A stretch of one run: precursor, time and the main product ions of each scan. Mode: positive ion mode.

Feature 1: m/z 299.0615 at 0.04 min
up to 15%:
227.0386 280.2021 283.0524
15 to 50%:
73.0472 91.0576 268.9957
over 50%:
285.0283 299.0625

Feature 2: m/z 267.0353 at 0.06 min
up to 15%:
56.9696 211.1812 227.0214 234.9489 247.0113 265.0205 267.0318
15 to 50%:
229.0010 252.9829
over 50%:
73.0474 91.0578

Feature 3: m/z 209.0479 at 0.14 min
up to 15%:
167.0922
over 50%:
125.0822 209.0491

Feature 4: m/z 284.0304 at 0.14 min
up to 15%:
73.0472 74.0468 82.0121 85.0465 119.0755 164.8832 267.9974
15 to 50%:
91.0576 93.0542 224.7972 270.0009
over 50%:
269.9776

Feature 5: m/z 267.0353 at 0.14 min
up to 15%:
57.8991 61.9057 76.0348 101.1090 122.8856 123.0876 125.0729 222.9874 227.0230 247.0110 256.0610
15 to 50%:
229.0012 252.9823 265.0192 267.0336
over 50%:
73.0473 91.0578

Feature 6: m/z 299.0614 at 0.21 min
up to 15%:
73.0474 95.9286 99.9634 176.2223 224.8000 279.3264 283.0527
15 to 50%:
91.0575 268.9962 299.0623
over 50%:
285.0284

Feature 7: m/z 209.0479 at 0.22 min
up to 15%:
62.9468 192.9823
15 to 50%:
207.0317 209.0477
over 50%:
125.0824

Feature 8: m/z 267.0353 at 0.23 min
up to 15%:
191.9809 225.0433 247.0133 248.3055 265.0199 267.0318
15 to 50%:
227.0212 229.0011 252.9824
over 50%:
73.0474 91.0578

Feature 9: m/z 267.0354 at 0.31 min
up to 15%:
65.9328 86.0092 227.0230 247.0110 252.9547 265.0199 267.0322
15 to 50%:
229.0009 252.9840
over 50%:
73.0475 91.0579

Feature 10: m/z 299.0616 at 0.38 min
up to 15%:
66.9176 70.9810 197.0221 224.7893 235.0426 281.0509
15 to 50%:
73.0475 91.0576 268.9961
over 50%:
285.0277 299.0612

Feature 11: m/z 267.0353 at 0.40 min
up to 15%:
224.7995 225.0426 227.0222 247.0118 265.0199 267.0317
15 to 50%:
229.0006 252.9832
over 50%:
73.0474 91.0578

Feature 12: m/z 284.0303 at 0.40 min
up to 15%:
133.8356 224.7902 271.9586
15 to 50%:
73.0475 91.0576 93.0547
over 50%:
269.9768 270.0004

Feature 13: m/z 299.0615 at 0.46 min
up to 15%:
86.9441 93.0549 224.7851 227.0392
15 to 50%:
73.0472 91.0577 268.9977 283.0510 299.0619
over 50%:
285.0280

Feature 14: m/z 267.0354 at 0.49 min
up to 15%:
66.0316 202.2012 227.0218 265.0209 267.0316
15 to 50%:
229.0018 252.9832
over 50%:
73.0474 91.0578

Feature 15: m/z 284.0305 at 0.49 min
up to 15%:
93.0545 224.0065 224.8073
15 to 50%:
73.0472 91.0576 269.9999
over 50%:
269.9725

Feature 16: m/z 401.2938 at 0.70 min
up to 15%:
162.9808 183.1633 218.8473 227.0992 303.3232 317.8121 326.8129
over 50%:
74.0970

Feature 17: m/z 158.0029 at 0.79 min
up to 15%:
72.0814 78.9976 84.0813 85.0652 102.0915 113.0600 148.0186
15 to 50%:
97.0079 106.9922
over 50%:
125.0026

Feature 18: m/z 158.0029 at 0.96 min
up to 15%:
72.0813 78.9976 84.0814 85.0651 95.0496 102.0919 113.0600 130.0654 148.0184
15 to 50%:
97.0080 106.9922
over 50%:
125.0026

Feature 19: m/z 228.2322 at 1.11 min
up to 15%:
85.0400 116.1077 141.1021 169.0967 182.0964 211.1072 212.8229
over 50%:
228.2320

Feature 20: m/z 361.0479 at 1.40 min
up to 15%:
208.9997 227.0121 315.0417
over 50%:
333.0526

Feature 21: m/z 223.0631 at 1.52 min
15 to 50%:
82.0656 112.0427 139.1499 177.8895 183.7811 195.0911 195.1111 213.1347
over 50%:
91.0578 223.0634

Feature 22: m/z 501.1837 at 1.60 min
up to 15%:
70.0655 86.9570 137.0704 176.2002 179.1174 224.8224 253.0309 277.0626 293.0624 295.0767 501.1859
over 50%:
323.0712 473.1864

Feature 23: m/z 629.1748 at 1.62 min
up to 15%:
54.9640 58.9806 204.9977 224.8308 235.0183 323.0505 323.6880 393.3925 407.7053 583.1683
15 to 50%:
341.0625 369.0557 601.1797
over 50%:
359.0716

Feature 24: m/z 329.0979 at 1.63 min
up to 15%:
80.8712 98.9849 193.0343 194.0972 224.8203 240.0581
15 to 50%:
301.1028
over 50%:
319.1136 329.0983

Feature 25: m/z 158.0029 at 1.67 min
up to 15%:
72.0814 78.9976 95.0496 113.0599 148.0187
15 to 50%:
97.0080 106.9922
over 50%:
125.0026

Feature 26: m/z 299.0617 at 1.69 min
up to 15%:
57.9363 69.9687 266.9995
15 to 50%:
283.0298
over 50%:
299.0617

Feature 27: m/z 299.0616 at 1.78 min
up to 15%:
91.0579 112.1521 221.1698 221.1953 238.9202 267.8358
15 to 50%:
283.0291
over 50%:
299.0615

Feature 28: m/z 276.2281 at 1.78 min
up to 15%:
57.0705 120.0810 130.0639
over 50%:
74.0970

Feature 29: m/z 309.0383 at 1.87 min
up to 15%:
95.9422 151.9561 163.0866 168.0138 168.0342 199.8848 224.8062 235.0184 271.0534
15 to 50%:
80.9483 279.0456
over 50%:
309.0374

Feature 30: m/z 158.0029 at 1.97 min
up to 15%:
72.0815 78.9976 86.0972 87.1003 95.0496 113.0600 130.1057 148.0185
15 to 50%:
97.0080 106.9923
over 50%:
125.0026

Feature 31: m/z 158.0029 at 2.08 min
up to 15%:
72.0814 78.9976 95.0492 102.0914 113.0601 148.0183
15 to 50%:
97.0079 106.9922
over 50%:
125.0026

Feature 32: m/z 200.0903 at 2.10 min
up to 15%:
60.9247 74.0970 75.1003 107.0490 194.9431
15 to 50%:
200.0896
over 50%:
182.0794

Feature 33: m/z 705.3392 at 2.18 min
up to 15%:
74.9314 224.8109 277.2920 303.0781 339.0988 358.3646 513.2109 529.4283
15 to 50%:
303.1217 477.2343
over 50%:
285.1117 321.0891

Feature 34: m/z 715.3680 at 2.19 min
up to 15%:
50.9261 102.9704 224.8117 224.8347 267.1012 295.0964 303.1211 313.1480 336.1226 684.6812
15 to 50%:
84.9602 285.1125 331.1173
over 50%:
313.1066

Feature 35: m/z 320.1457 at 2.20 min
up to 15%:
70.0655 213.7919 224.8078 240.0598 251.1226 269.1347 279.1190 320.1440
15 to 50%:
193.1342 287.1446
over 50%:
297.1292 315.1396

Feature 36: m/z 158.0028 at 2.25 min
up to 15%:
69.0706 72.0816 78.9975 86.0969 113.0601 148.0187
15 to 50%:
97.0080 106.9922
over 50%:
125.0026

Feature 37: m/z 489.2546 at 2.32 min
up to 15%:
70.0654 144.0143 210.1384 269.1346 279.1194
15 to 50%:
193.1329 218.1043 218.1313 287.1436
over 50%:
297.1298 315.1402

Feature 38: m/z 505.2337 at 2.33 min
up to 15%:
102.9704 128.9528 130.9659 139.0365 218.2655 267.1026 283.9942 295.0963 303.3383 304.1235
15 to 50%:
285.1124 303.1222 331.1173
over 50%:
84.9602 313.1068

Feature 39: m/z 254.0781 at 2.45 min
up to 15%:
61.9439 87.8715 145.0845 156.0111 189.1825 209.1070 224.8223
15 to 50%:
181.0762
over 50%:
254.0783

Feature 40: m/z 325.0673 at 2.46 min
up to 15%:
59.0546 68.9589 141.0762 196.9924
15 to 50%:
253.0547 288.0727 303.3201 325.0695
over 50%:
80.9484 217.9953

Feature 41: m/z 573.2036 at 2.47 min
up to 15%:
97.0514 303.3347 306.3394
15 to 50%:
218.2336 319.0966 347.0901
over 50%:
301.0854 329.0809

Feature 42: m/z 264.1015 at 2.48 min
up to 15%:
142.1672 154.0746
15 to 50%:
51.0418 54.9138 91.0546 138.0573 199.0644 217.1343 245.1295 249.0904
over 50%:
70.0657 120.0814 160.0514 218.0736

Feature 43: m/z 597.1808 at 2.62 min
up to 15%:
217.7525 217.7796 303.3247 325.0643 327.0801 342.0814 371.0710 569.1874
15 to 50%:
353.0604
over 50%:
343.0766

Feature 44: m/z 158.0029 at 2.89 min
up to 15%:
72.0813 78.9976 95.0496 113.0603 148.0187
15 to 50%:
97.0080 106.9922
over 50%:
125.0026

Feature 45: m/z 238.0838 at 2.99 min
15 to 50%:
220.8639
over 50%:
238.0838

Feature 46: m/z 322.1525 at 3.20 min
up to 15%:
61.0113 97.1289 182.0147 183.1069 224.8236
15 to 50%:
299.0599
over 50%:
322.1526

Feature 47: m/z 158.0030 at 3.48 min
up to 15%:
72.0816 78.9976 113.0600 148.0181
15 to 50%:
97.0080 106.9922
over 50%:
125.0027

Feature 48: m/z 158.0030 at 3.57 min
up to 15%:
72.0814 78.9976 113.0601 148.0187
15 to 50%:
97.0080 106.9923
over 50%:
125.0027

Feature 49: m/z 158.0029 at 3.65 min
up to 15%:
72.0814 78.9975 113.0599 148.0181
15 to 50%:
97.0080 106.9922
over 50%:
125.0026

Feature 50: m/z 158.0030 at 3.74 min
up to 15%:
72.0814 78.9975 113.0601 148.0188
15 to 50%:
97.0080 106.9922
over 50%:
125.0026

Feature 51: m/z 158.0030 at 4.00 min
up to 15%:
72.0814 78.9976 113.0598 148.0188
15 to 50%:
97.0080 106.9923
over 50%:
125.0026

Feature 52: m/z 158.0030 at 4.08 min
up to 15%:
72.0813 78.9975 113.0598 148.0183
15 to 50%:
97.0079 106.9923
over 50%:
125.0026

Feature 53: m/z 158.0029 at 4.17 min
up to 15%:
72.0814 78.9976 102.0915 113.0602 148.0186
15 to 50%:
97.0079 106.9922
over 50%:
125.0026

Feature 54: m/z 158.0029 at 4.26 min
up to 15%:
72.0814 78.9975 102.0917 113.0599 148.0186
15 to 50%:
97.0080 106.9922
over 50%:
125.0026

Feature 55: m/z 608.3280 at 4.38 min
up to 15%:
57.0704 222.0011 447.1269
over 50%:
74.0970

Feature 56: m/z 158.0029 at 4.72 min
up to 15%:
72.0814 78.9975 95.0492 102.0916 113.0601 148.0185
15 to 50%:
97.0080 106.9923
over 50%:
125.0026

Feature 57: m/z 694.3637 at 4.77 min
up to 15%:
57.0706 164.8463 419.0534 572.5185
15 to 50%:
221.9333
over 50%:
74.0970

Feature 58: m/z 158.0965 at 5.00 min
up to 15%:
55.9351 72.0814 78.9977 102.0914 113.0600 148.0184
15 to 50%:
97.0080 106.9923
over 50%:
125.0027 158.0964

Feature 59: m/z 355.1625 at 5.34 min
up to 15%:
89.9949 91.0577 147.0157 177.8488 271.0694 285.0100 303.3232 346.7880
15 to 50%:
218.1976
over 50%:
204.0631

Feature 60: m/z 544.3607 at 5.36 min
up to 15%:
57.0705 217.7509 275.0844 303.3367 326.6835 423.1888
15 to 50%:
299.2570
over 50%:
74.0970

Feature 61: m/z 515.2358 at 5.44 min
up to 15%:
124.9373 216.9841 225.0937
15 to 50%:
515.2366
over 50%:
198.9741 423.1880

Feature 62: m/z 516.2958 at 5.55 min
up to 15%:
57.0707 326.9271
15 to 50%:
119.0857
over 50%:
74.0970

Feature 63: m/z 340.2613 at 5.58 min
up to 15%:
57.0705 155.0461 221.0160
15 to 50%:
98.9846
over 50%:
74.0970

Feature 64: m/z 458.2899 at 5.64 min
up to 15%:
57.0705 133.0647
over 50%:
74.0970

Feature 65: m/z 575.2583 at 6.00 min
up to 15%:
303.3354 507.1898
15 to 50%:
217.8051
over 50%:
507.2708

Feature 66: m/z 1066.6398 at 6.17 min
up to 15%:
176.0658 271.1663 286.1142 375.2359 379.2689 387.2350 453.2457 476.2868 498.2688 702.4869 750.4757
15 to 50%:
289.1521 365.2520 369.1403 684.4681 724.4587 1048.6271
over 50%:
1066.6385

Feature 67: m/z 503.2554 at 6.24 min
up to 15%:
64.9249 219.9559
15 to 50%:
91.0547
over 50%:
133.1012

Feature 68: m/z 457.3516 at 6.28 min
up to 15%:
52.0139 68.0199 89.9809 218.1833 260.7377 303.3358
15 to 50%:
218.1568
over 50%:
457.3500

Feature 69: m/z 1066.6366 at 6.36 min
up to 15%:
224.8560 275.1335 286.1139 355.1248 397.2206 453.2440 476.2864 495.4297 498.2622 697.3839 698.4801 715.3926 775.2627 826.4385
15 to 50%:
365.2510 738.4760 1048.6313
over 50%:
1066.6401

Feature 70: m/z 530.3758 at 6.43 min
up to 15%:
57.0706 289.0993 303.3145 345.1617 457.2852
15 to 50%:
401.2238
over 50%:
74.0970

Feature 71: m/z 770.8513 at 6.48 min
up to 15%:
56.0265 139.8596 201.7917 303.3356 362.9260 473.6693 622.1194
15 to 50%:
90.9770
over 50%:
158.9641 226.9514

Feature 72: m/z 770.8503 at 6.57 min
up to 15%:
98.1031 120.0074 162.0641 224.8702 294.9399
over 50%:
90.9771 158.9641 226.9513

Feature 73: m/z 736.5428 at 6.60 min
up to 15%:
131.9251 483.0580 495.2687 607.3794
15 to 50%:
57.0706 221.2760
over 50%:
74.0970

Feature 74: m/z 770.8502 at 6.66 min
up to 15%:
226.2366 301.3529 303.3319 362.9249 724.4566
15 to 50%:
90.9769 158.9641
over 50%:
226.9507

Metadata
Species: Bacillus subtilis
Mass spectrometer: Q Exactive HF
Preparation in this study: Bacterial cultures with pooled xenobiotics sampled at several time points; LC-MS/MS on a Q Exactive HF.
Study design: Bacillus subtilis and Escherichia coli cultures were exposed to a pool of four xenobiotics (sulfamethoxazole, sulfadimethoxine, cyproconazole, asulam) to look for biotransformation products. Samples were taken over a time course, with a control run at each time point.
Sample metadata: method: Q Exactive HF; time: time point 7; treatment: control (no xenobiotics)
Study: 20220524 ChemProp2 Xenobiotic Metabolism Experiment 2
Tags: cyproconazole, Asulam, sulfamethoxazole, sulfadimethoxine
